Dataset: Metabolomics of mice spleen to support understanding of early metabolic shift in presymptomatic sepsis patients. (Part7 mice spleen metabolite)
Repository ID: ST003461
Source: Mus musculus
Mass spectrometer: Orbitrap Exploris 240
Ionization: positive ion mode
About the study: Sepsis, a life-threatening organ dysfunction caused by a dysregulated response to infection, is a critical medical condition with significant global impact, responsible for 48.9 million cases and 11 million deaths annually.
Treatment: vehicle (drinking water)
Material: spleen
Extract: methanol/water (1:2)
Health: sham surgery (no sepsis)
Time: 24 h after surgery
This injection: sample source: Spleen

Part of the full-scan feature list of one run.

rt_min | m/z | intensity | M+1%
2.53 | 226.118 | 3.1e5 | 11
2.55 | 276.167 | 1.3e6 | 11
2.55 | 69.045 | 3.7e5 | -
2.57 | 118.086 | 9.3e5 | -
2.60 | 120.065 | 2.9e6 | 5
2.60 | 173.092 | 2.0e6 | 8
2.60 | 213.085 | 6.4e5 | -
2.61 | 200.103 | 1.9e6 | 8
2.61 | 201.087 | 1.6e6 | 8
2.62 | 218.113 | 2.3e6 | 9
2.63 | 84.044 | 8.2e5 | 4
2.66 | 370.172 | 6.0e5 | 17
2.67 | 306.159 | 2.1e6 | 11
2.71 | 275.135 | 2.9e5 | 10
2.72 | 360.122 | 2.9e5 | 20
2.72 | 242.186 | 2.8e5 | 11
2.78 | 118.086 | 9.3e5 | -
2.83 | 118.086 | 9.1e5 | -
2.87 | 248.124 | 2.1e6 | 11
2.87 | 69.045 | 3.7e5 | -
2.88 | 231.098 | 2.7e5 | 9
2.92 | 324.167 | 4.7e5 | 14
2.94 | 310.176 | 6.1e5 | 16
2.97 | 118.086 | 9.0e5 | -
2.97 | 215.648 | 5.2e5 | 17
3.00 | 262.140 | 1.9e6 | 11
3.00 | 262.176 | 7.3e5 | 12
3.00 | 187.108 | 4.3e5 | 9
3.01 | 166.086 | 2.9e5 | -
3.03 | 319.140 | 3.2e5 | 17
3.05 | 247.129 | 3.0e6 | 11
3.06 | 72.081 | 1.2e6 | 4
3.09 | 118.086 | 8.6e5 | -
3.11 | 349.208 | 2.0e6 | 16
3.11 | 204.087 | 4.4e5 | 8
3.12 | 173.092 | 2.8e5 | 10
3.17 | 212.113 | 4.5e5 | 9
3.17 | 163.060 | 3.0e5 | 7
3.18 | 275.135 | 3.2e5 | 9
3.23 | 290.171 | 7.2e5 | 13
3.25 | 69.045 | 3.8e5 | -
3.28 | 221.113 | 6.3e5 | -
3.28 | 203.103 | 3.1e5 | 9
3.30 | 191.103 | 2.1e6 | 9
3.30 | 330.693 | 3.1e5 | 29
3.31 | 232.129 | 3.2e5 | 10
3.33 | 278.117 | 6.5e5 | 11
3.34 | 118.086 | 9.3e5 | -
3.34 | 73.969 | 3.7e5 | -
3.35 | 266.075 | 5.2e5 | 10
3.35 | 69.045 | 3.9e5 | -
3.37 | 251.106 | 5.8e5 | 11
3.48 | 118.086 | 9.0e5 | -
3.49 | 246.145 | 8.1e5 | 11
3.50 | 304.162 | 1.3e6 | 12
3.53 | 72.081 | 8.4e5 | 7
3.53 | 201.087 | 5.8e5 | 9
3.54 | 205.118 | 7.1e5 | 10
3.55 | 72.081 | 1.2e6 | 5
3.60 | 203.103 | 4.1e5 | 8
3.61 | 221.113 | 2.3e6 | -
3.65 | 118.086 | 8.6e5 | -
3.68 | 264.873 | 3.0e5 | -
3.69 | 117.959 | 1.6e6 | -
3.69 | 89.964 | 7.7e5 | -
3.69 | 136.062 | 2.7e5 | 6
3.75 | 118.086 | 8.8e5 | -
3.76 | 69.045 | 3.7e5 | -
3.78 | 246.145 | 2.8e6 | 11
3.84 | 232.027 | 4.7e5 | 8
3.84 | 69.070 | 3.4e5 | 6
3.85 | 116.107 | 7.5e5 | 6
3.87 | 118.086 | 8.9e5 | -
3.94 | 89.964 | 7.4e5 | -
3.94 | 135.969 | 4.2e5 | -
3.97 | 118.086 | 1.1e6 | -
4.02 | 118.086 | 1.3e6 | -
4.02 | 141.158 | 1.2e6 | 4
4.02 | 242.089 | 3.6e5 | 6
4.02 | 104.071 | 3.3e5 | 4
4.03 | 189.123 | 2.6e6 | 8
4.03 | 191.103 | 1.8e6 | 8
4.03 | 95.153 | 6.5e5 | 6
4.07 | 273.101 | 3.2e5 | 10
4.08 | 260.172 | 1.5e6 | 11
4.11 | 150.055 | 5.0e5 | 9
4.11 | 168.066 | 4.7e5 | 9
4.12 | 69.045 | 4.5e5 | -
4.14 | 80.049 | 7.3e5 | -
4.14 | 219.098 | 5.0e5 | 9
4.17 | 161.092 | 2.9e5 | -
4.18 | 502.130 | 3.2e5 | 52
4.19 | 87.100 | 1.8e6 | 2
4.19 | 232.027 | 1.7e6 | 7
4.19 | 448.210 | 1.1e6 | 21
4.19 | 317.116 | 1.1e6 | 14
4.19 | 447.202 | 8.5e5 | -
4.19 | 345.224 | 6.2e5 | 13
4.19 | 578.297 | 5.9e5 | 30
4.19 | 363.121 | 5.7e5 | 17
4.19 | 763.311 | 4.8e5 | 76
4.19 | 894.406 | 3.6e5 | 50
4.19 | 474.666 | 3.3e5 | 87
4.20 | 80.050 | 1.2e6 | -
4.22 | 221.095 | 7.8e5 | 8
4.23 | 222.112 | 2.1e6 | 13
4.23 | 237.090 | 5.6e5 | 9
4.23 | 423.233 | 4.5e5 | -
4.24 | 143.081 | 7.3e5 | -
4.25 | 219.134 | 2.6e6 | 9
4.27 | 268.140 | 8.0e5 | 11
4.28 | 295.066 | 2.0e6 | 10
4.28 | 138.043 | 8.5e5 | 7
4.28 | 411.899 | 8.4e5 | 62
4.28 | 90.055 | 8.2e5 | 4
4.28 | 617.344 | 4.6e5 | -
4.28 | 236.971 | 3.5e5 | -
4.29 | 273.084 | 2.7e6 | 11
4.29 | 80.049 | 2.4e6 | 5
4.29 | 295.187 | 1.2e6 | 32
4.29 | 175.002 | 5.6e5 | -
4.29 | 132.066 | 3.9e5 | -
4.29 | 208.640 | 3.0e5 | -
4.29 | 589.366 | 2.9e5 | -
4.30 | 215.103 | 7.0e5 | -
4.30 | 254.111 | 3.1e5 | -
4.31 | 219.098 | 9.3e5 | 9
4.31 | 400.579 | 4.3e5 | 66
4.31 | 335.006 | 3.3e5 | -
4.31 | 441.626 | 3.1e5 | 71
4.31 | 259.171 | 3.0e5 | -
4.32 | 409.677 | 3.0e5 | 50
4.33 | 463.233 | 5.4e5 | -
4.33 | 193.064 | 2.8e5 | -
4.33 | 641.414 | 2.7e5 | 120
4.35 | 310.151 | 8.1e5 | 30
4.35 | 631.410 | 3.6e5 | 98
4.35 | 550.689 | 3.4e5 | 95
4.36 | 417.209 | 7.5e5 | 33
4.36 | 167.091 | 5.0e5 | 6
4.36 | 345.250 | 4.9e5 | -
4.36 | 189.073 | 4.4e5 | -
4.36 | 319.140 | 3.9e5 | -
4.37 | 190.618 | 6.9e5 | -
4.37 | 199.131 | 6.7e5 | 23
4.37 | 146.118 | 4.3e5 | 9
4.38 | 397.256 | 1.3e6 | 20
4.38 | 152.107 | 4.8e5 | 14
4.38 | 262.128 | 3.0e5 | -
4.38 | 419.213 | 3.0e5 | -
4.38 | 206.048 | 3.0e5 | -
4.38 | 251.166 | 3.0e5 | -
4.39 | 453.173 | 2.5e6 | -
4.39 | 317.218 | 1.6e6 | 15
4.39 | 288.167 | 9.0e5 | -
4.39 | 250.079 | 8.2e5 | -
4.39 | 226.082 | 8.0e5 | 11
4.39 | 89.964 | 4.2e5 | -
4.39 | 364.137 | 3.5e5 | -
4.40 | 86.096 | 3.1e6 | 5
4.40 | 347.229 | 1.3e6 | 18
4.40 | 403.230 | 1.0e6 | -
4.40 | 247.075 | 1.0e6 | -
4.40 | 246.145 | 1.0e6 | 13
4.40 | 329.722 | 8.4e5 | -
4.40 | 491.192 | 8.3e5 | -
4.40 | 445.720 | 6.4e5 | 76
4.40 | 274.187 | 6.4e5 | -
4.40 | 201.123 | 6.1e5 | -
4.40 | 286.083 | 6.0e5 | -
4.40 | 246.091 | 3.2e5 | -
4.40 | 447.236 | 3.1e5 | -
4.40 | 229.118 | 3.1e5 | -
4.41 | 136.076 | 2.7e6 | 8
4.41 | 217.118 | 2.5e6 | 11
4.41 | 269.113 | 9.6e5 | -
4.41 | 123.044 | 8.7e5 | -
4.41 | 147.044 | 6.2e5 | -
4.41 | 507.991 | 5.7e5 | 75
4.41 | 282.006 | 5.0e5 | -
4.41 | 119.049 | 4.2e5 | -
4.41 | 302.219 | 3.4e5 | -
4.42 | 584.294 | 1.1e6 | 34
4.42 | 272.124 | 1.0e6 | -
4.42 | 252.150 | 7.4e5 | -
4.42 | 271.140 | 6.9e5 | -
4.42 | 388.255 | 3.8e5 | -
4.44 | 205.118 | 3.1e6 | 8
4.44 | 383.204 | 2.4e6 | 16
4.44 | 187.108 | 1.9e6 | 8
4.44 | 590.370 | 7.8e5 | 58
4.44 | 134.081 | 7.2e5 | -
4.44 | 315.194 | 7.1e5 | -
4.44 | 227.102 | 3.5e5 | -
4.44 | 279.677 | 3.3e5 | -
4.44 | 144.066 | 2.9e5 | -
4.44 | 656.224 | 2.8e5 | 82
4.44 | 361.245 | 2.7e5 | -
4.45 | 710.394 | 2.9e6 | 78
4.45 | 258.181 | 1.1e6 | 13
4.45 | 158.154 | 1.0e6 | -
4.45 | 233.113 | 9.5e5 | -
4.45 | 491.905 | 5.7e5 | 77
4.45 | 393.916 | 5.3e5 | 79
4.45 | 310.522 | 4.4e5 | 48
4.45 | 346.181 | 3.2e5 | -
4.46 | 345.224 | 1.7e6 | 15
4.46 | 219.098 | 1.6e6 | -
4.46 | 655.331 | 4.0e5 | -
4.46 | 241.116 | 2.7e5 | -
4.47 | 290.182 | 2.5e6 | 17
4.47 | 276.119 | 5.2e5 | -
4.47 | 331.209 | 4.3e5 | -
4.47 | 258.108 | 2.7e5 | -
4.48 | 204.087 | 1.4e6 | -
4.48 | 236.113 | 1.1e6 | -
4.48 | 186.076 | 5.8e5 | -
4.48 | 258.095 | 3.7e5 | -
4.48 | 222.656 | 2.8e5 | -
4.49 | 404.250 | 6.8e5 | -
4.49 | 260.197 | 6.5e5 | -
4.49 | 388.256 | 4.7e5 | -
4.49 | 389.240 | 4.0e5 | -
4.50 | 356.193 | 1.5e6 | -
4.50 | 186.124 | 4.3e5 | -
4.50 | 225.631 | 3.2e5 | -
4.51 | 307.083 | 3.2e6 | 25
4.51 | 279.101 | 3.1e6 | 11
4.51 | 213.123 | 1.7e6 | 11
4.51 | 613.159 | 1.6e6 | 25
4.51 | 274.187 | 1.1e6 | -
4.51 | 331.234 | 7.4e5 | -
4.51 | 354.213 | 3.0e5 | -
4.51 | 667.078 | 2.9e5 | -
4.51 | 308.081 | 2.8e5 | -
4.53 | 249.108 | 2.2e6 | -
4.53 | 282.120 | 1.9e6 | -
4.53 | 478.604 | 1.1e6 | 70
4.53 | 289.150 | 4.4e5 | -
4.53 | 355.544 | 4.1e5 | -
4.53 | 388.292 | 3.8e5 | -
4.54 | 213.134 | 5.6e5 | -
4.54 | 261.144 | 5.2e5 | -
4.55 | 247.129 | 2.6e6 | -
4.55 | 458.236 | 1.5e6 | 19
4.55 | 288.155 | 1.3e6 | 12
4.55 | 375.224 | 7.8e5 | -
4.55 | 305.186 | 3.8e5 | -
4.55 | 389.240 | 3.4e5 | -
4.56 | 187.108 | 2.5e6 | 10
4.56 | 244.129 | 4.7e5 | -
4.56 | 245.113 | 3.9e5 | -
4.56 | 319.161 | 3.5e5 | -
4.56 | 336.195 | 3.4e5 | 53
4.57 | 468.600 | 1.5e6 | 63
4.57 | 290.171 | 5.9e5 | -
4.57 | 208.653 | 5.7e5 | 16
4.57 | 416.298 | 2.9e5 | -
4.58 | 407.685 | 1.2e6 | -
4.58 | 619.876 | 4.5e5 | -
4.58 | 334.701 | 4.3e5 | -
4.58 | 620.126 | 3.6e5 | -
4.58 | 272.462 | 2.8e5 | -
4.59 | 408.190 | 3.3e6 | 42
4.59 | 310.140 | 1.8e6 | 16
4.59 | 229.118 | 1.4e6 | 13
4.59 | 290.135 | 1.2e6 | -
4.59 | 297.108 | 1.2e6 | -
4.59 | 197.090 | 9.9e5 | -
4.59 | 761.453 | 8.4e5 | -
4.59 | 143.082 | 7.1e5 | -
4.59 | 347.229 | 7.0e5 | -
4.59 | 346.172 | 6.3e5 | -
4.59 | 272.124 | 5.5e5 | -
4.59 | 307.169 | 4.8e5 | -
4.59 | 392.222 | 3.9e5 | -
4.59 | 115.087 | 3.3e5 | -
4.59 | 282.143 | 3.1e5 | -
4.60 | 283.129 | 2.1e6 | 10
4.60 | 468.220 | 6.8e5 | -
4.60 | 249.108 | 6.5e5 | -
4.60 | 461.272 | 5.9e5 | -
4.60 | 215.139 | 3.9e5 | -
4.60 | 284.122 | 3.8e5 | -
4.60 | 388.255 | 3.8e5 | -
4.60 | 648.632 | 3.6e5 | -
4.61 | 245.077 | 3.0e6 | 12
4.61 | 112.051 | 9.0e5 | -
4.61 | 340.198 | 8.0e5 | -
4.61 | 338.075 | 7.0e5 | -
4.61 | 540.986 | 4.5e5 | 90
4.61 | 345.002 | 4.1e5 | -
4.61 | 243.077 | 3.1e5 | -
4.63 | 217.118 | 2.5e6 | 10
4.63 | 277.103 | 1.8e6 | -
4.63 | 150.058 | 9.6e5 | -
4.63 | 90.055 | 9.4e5 | -
4.63 | 219.098 | 5.3e5 | -
4.63 | 259.092 | 5.2e5 | -
4.63 | 382.717 | 3.8e5 | -
4.63 | 130.050 | 3.3e5 | -
4.64 | 221.648 | 2.7e6 | -
4.64 | 222.656 | 6.8e5 | -
4.64 | 331.234 | 4.4e5 | -
4.65 | 232.129 | 3.1e6 | -
4.65 | 278.117 | 2.7e6 | 10
4.65 | 214.119 | 2.3e6 | -
4.65 | 215.103 | 2.0e6 | 10
4.65 | 296.172 | 1.1e6 | -
4.65 | 260.106 | 6.3e5 | -
4.65 | 261.090 | 4.7e5 | -
4.65 | 332.076 | 4.4e5 | -
4.65 | 292.151 | 4.0e5 | -
4.65 | 267.145 | 3.9e5 | -
4.65 | 286.187 | 3.8e5 | -
4.65 | 629.996 | 3.7e5 | -
4.66 | 86.096 | 1.5e6 | -
4.66 | 248.653 | 3.8e5 | -
4.66 | 595.305 | 3.8e5 | -
4.66 | 216.124 | 3.7e5 | -
4.66 | 347.054 | 3.0e5 | -
4.66 | 630.196 | 2.8e5 | -
4.67 | 506.955 | 1.2e6 | 85
4.67 | 624.394 | 1.1e6 | 29
4.67 | 373.256 | 8.0e5 | -
4.67 | 304.150 | 4.8e5 | -
4.67 | 760.430 | 4.5e5 | -
4.67 | 352.701 | 2.8e5 | -
4.68 | 282.142 | 4.8e5 | -
4.68 | 375.235 | 3.9e5 | -
4.68 | 697.956 | 3.0e5 | -
4.68 | 147.076 | 2.8e5 | -
4.69 | 512.274 | 3.2e6 | 83
4.69 | 299.658 | 3.1e6 | -
4.69 | 327.682 | 1.8e6 | -
4.69 | 235.129 | 1.5e6 | -
4.69 | 767.908 | 9.2e5 | 78
4.69 | 204.087 | 4.8e5 | -
4.69 | 400.256 | 2.9e5 | -
4.69 | 317.182 | 2.8e5 | -
4.70 | 322.080 | 2.9e6 | -
4.70 | 335.177 | 1.9e6 | 36
4.70 | 265.085 | 8.6e5 | -
4.70 | 406.220 | 8.1e5 | 18
4.70 | 222.656 | 5.7e5 | -
4.70 | 203.613 | 4.8e5 | -
4.70 | 359.204 | 4.3e5 | -
4.70 | 303.166 | 2.7e5 | -
4.72 | 795.447 | 1.7e6 | 74
4.72 | 568.976 | 8.5e5 | -
4.72 | 398.227 | 5.8e5 | -
4.72 | 124.052 | 4.8e5 | -
4.72 | 548.607 | 4.6e5 | -
4.73 | 359.240 | 6.6e5 | -
4.73 | 398.478 | 4.1e5 | -
4.73 | 579.854 | 3.7e5 | 62
4.73 | 869.527 | 3.3e5 | -
4.73 | 642.333 | 2.7e5 | -
4.74 | 726.223 | 9.3e5 | -
4.74 | 726.097 | 8.0e5 | -
4.74 | 645.643 | 7.6e5 | -
4.74 | 695.824 | 4.7e5 | -
4.74 | 645.421 | 4.6e5 | 153
4.74 | 706.264 | 4.5e5 | -
4.74 | 90.055 | 3.9e5 | -
4.74 | 272.161 | 3.6e5 | -
4.74 | 185.165 | 3.5e5 | -
4.74 | 696.025 | 3.3e5 | -
4.74 | 829.969 | 3.3e5 | -
4.74 | 642.241 | 2.9e5 | -
4.74 | 114.055 | 2.8e5 | -
4.74 | 203.103 | 2.8e5 | -
4.75 | 251.106 | 2.0e6 | -
4.75 | 245.113 | 6.3e5 | -
4.75 | 343.209 | 6.3e5 | -
4.75 | 645.531 | 6.3e5 | -
4.75 | 726.348 | 5.9e5 | -
4.75 | 396.222 | 5.2e5 | 21
4.75 | 829.680 | 4.8e5 | -
4.75 | 725.972 | 4.6e5 | 134
4.75 | 416.262 | 4.3e5 | -
4.75 | 263.124 | 4.1e5 | -
4.75 | 829.824 | 3.9e5 | -
4.75 | 645.866 | 3.4e5 | -
4.75 | 829.538 | 3.2e5 | -
4.75 | 726.598 | 3.0e5 | -
4.75 | 676.607 | 2.9e5 | -
4.75 | 394.106 | 2.7e5 | -
4.76 | 86.096 | 1.8e6 | -
4.76 | 605.352 | 5.4e5 | -
4.76 | 516.946 | 5.3e5 | 65
4.76 | 424.217 | 5.1e5 | -
4.76 | 255.132 | 4.7e5 | -
4.76 | 476.235 | 4.1e5 | -
4.76 | 333.074 | 2.8e5 | -
4.77 | 219.712 | 6.6e5 | -
4.77 | 500.320 | 4.4e5 | -
4.77 | 292.169 | 3.1e5 | -
4.78 | 487.251 | 9.7e5 | -
4.78 | 286.187 | 7.2e5 | -
